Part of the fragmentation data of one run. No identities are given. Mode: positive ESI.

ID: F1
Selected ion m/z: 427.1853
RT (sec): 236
1. (234.1128,100)
2. (178.0505,63)
3. (266.0808,31)
4. (192.0663,29)
5. (235.1139,15)
6. (267.0860,8)
7. (166.0512,6)
8. (179.0528,5)
9. (236.0580,4)
10. (247.1364,3)
11. (193.0705,2)
12. (131.0886,2)
13. (207.1125,2)
14. (161.0609,2)
15. (279.1076,2)
16. (122.0267,2)
17. (262.1107,1)
18. (220.0778,1)

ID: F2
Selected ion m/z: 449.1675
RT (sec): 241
1. (336.0839,100)
2. (337.0863,24)
3. (449.1665,23)
4. (268.0873,10)
5. (251.0916,6)
6. (269.0911,6)
7. (446.2940,5)
8. (192.0711,5)
9. (277.2136,5)
10. (120.0862,5)
11. (233.0820,5)
12. (197.1004,5)
13. (391.2288,5)
14. (289.0460,4)
15. (447.2391,4)
16. (429.0476,4)
17. (386.2414,4)
18. (127.0264,4)

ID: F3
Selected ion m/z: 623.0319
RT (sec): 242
1. (540.0056,100)
2. (623.0320,95)
3. (477.9890,41)
4. (558.0165,37)
5. (268.0960,34)
6. (213.1230,33)
7. (475.9934,23)
8. (455.9870,22)
9. (393.9698,21)
10. (413.9764,18)
11. (415.9714,16)
12. (541.0073,12)
13. (331.9532,11)
14. (351.9602,10)
15. (296.0906,10)
16. (289.9422,7)
17. (269.0999,6)
18. (457.9817,6)

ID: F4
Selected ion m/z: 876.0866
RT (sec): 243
1. (255.0621,100)
2. (644.0091,30)
3. (256.0651,21)
4. (449.1724,18)
5. (336.0865,7)
6. (450.1687,6)
7. (257.0675,6)
8. (253.1521,3)
9. (201.1681,3)
10. (394.0583,3)
11. (147.0412,3)
12. (628.9702,3)
13. (872.3575,3)
14. (273.0771,3)
15. (194.9855,3)
16. (517.1570,3)
17. (421.1516,3)
18. (244.1259,2)

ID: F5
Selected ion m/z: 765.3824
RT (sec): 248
1. (244.1287,100)
2. (296.0903,66)
3. (268.0960,31)
4. (409.1747,31)
5. (147.0797,17)
6. (245.1327,14)
7. (297.0988,11)
8. (269.1015,9)
9. (410.1889,8)
10. (523.2635,5)
11. (221.0818,4)
12. (193.0819,3)
13. (119.0554,3)
14. (357.2060,3)
15. (275.1261,3)
16. (522.2578,3)
17. (513.3207,3)
18. (269.0667,3)

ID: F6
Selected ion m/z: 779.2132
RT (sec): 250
1. (231.0156,100)
2. (251.0663,82)
3. (221.0792,14)
4. (252.0668,13)
5. (245.1177,12)
6. (399.1274,12)
7. (195.0848,12)
8. (163.0548,12)
9. (229.0014,11)
10. (194.0817,11)
11. (178.0536,11)
12. (232.0203,11)
13. (150.0601,10)
14. (400.1262,10)
15. (397.1038,10)
16. (303.1211,10)
17. (248.0539,9)
18. (229.1516,9)

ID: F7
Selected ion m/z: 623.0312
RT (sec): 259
1. (540.0057,100)
2. (623.0319,86)
3. (477.9886,37)
4. (558.0164,31)
5. (475.9932,22)
6. (393.9699,21)
7. (455.9871,19)
8. (415.9718,15)
9. (413.9757,15)
10. (541.0079,12)
11. (331.9533,11)
12. (351.9597,10)
13. (289.9439,7)
14. (457.9825,7)
15. (353.9552,4)
16. (333.9512,4)
17. (478.9842,4)
18. (291.9384,4)

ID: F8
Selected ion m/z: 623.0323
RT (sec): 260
1. (540.0059,100)
2. (623.0315,94)
3. (477.9892,42)
4. (558.0160,31)
5. (393.9695,23)
6. (475.9939,21)
7. (455.9869,19)
8. (415.9706,16)
9. (413.9766,14)
10. (331.9545,12)
11. (541.0102,11)
12. (351.9595,9)
13. (289.9431,7)
14. (457.9813,7)
15. (287.9480,6)
16. (353.9567,5)
17. (395.9668,5)
18. (478.9859,5)

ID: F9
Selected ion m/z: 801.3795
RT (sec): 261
1. (801.3792,100)
2. (280.1196,7)
3. (244.1339,5)
4. (217.1227,5)
5. (231.0138,5)
6. (530.1215,4)
7. (277.1108,4)
8. (622.0275,4)
9. (400.0528,4)
10. (312.1173,4)
11. (467.0935,4)
12. (226.1188,4)
13. (341.0262,4)
14. (477.1696,3)
15. (739.2335,3)
16. (324.0497,3)
17. (339.0280,3)
18. (734.2568,3)

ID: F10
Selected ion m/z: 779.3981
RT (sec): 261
1. (258.1427,100)
2. (296.0912,90)
3. (161.0908,45)
4. (268.0958,26)
5. (259.1464,23)
6. (409.1742,23)
7. (297.0882,12)
8. (410.1826,12)
9. (269.0950,10)
10. (144.0685,7)
11. (622.0235,7)
12. (258.1047,7)
13. (226.1243,7)
14. (371.2246,5)
15. (241.1146,5)
16. (453.1803,5)
17. (306.0962,5)
18. (261.1698,5)

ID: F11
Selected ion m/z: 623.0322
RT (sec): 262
1. (623.0328,100)
2. (540.0063,91)
3. (477.9905,39)
4. (558.0193,28)
5. (393.9713,23)
6. (475.9930,21)
7. (455.9871,19)
8. (413.9790,14)
9. (415.9720,14)
10. (331.9540,12)
11. (541.0097,11)
12. (351.9611,7)
13. (289.9434,6)
14. (457.9867,5)
15. (329.9582,5)
16. (353.9558,5)
17. (559.0221,4)
18. (290.9281,4)

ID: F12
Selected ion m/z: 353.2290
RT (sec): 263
1. (353.2299,100)
2. (351.2138,15)
3. (163.1180,10)
4. (179.0485,9)
5. (161.1356,8)
6. (115.0884,7)
7. (202.1081,7)
8. (123.0804,7)
9. (107.0861,6)
10. (153.0374,6)
11. (211.1430,6)
12. (324.1846,6)
13. (214.1707,6)
14. (227.1744,5)
15. (183.9587,5)
16. (133.0656,5)
17. (183.0615,5)
18. (155.0405,5)

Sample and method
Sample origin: Trachymyrmex septentrionalis fungus garden with fungus
MS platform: maXis
Extract: dichloromethane-methanol 2:1
Method: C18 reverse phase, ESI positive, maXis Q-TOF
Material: fungus garden
Strain: JKS1884
Project: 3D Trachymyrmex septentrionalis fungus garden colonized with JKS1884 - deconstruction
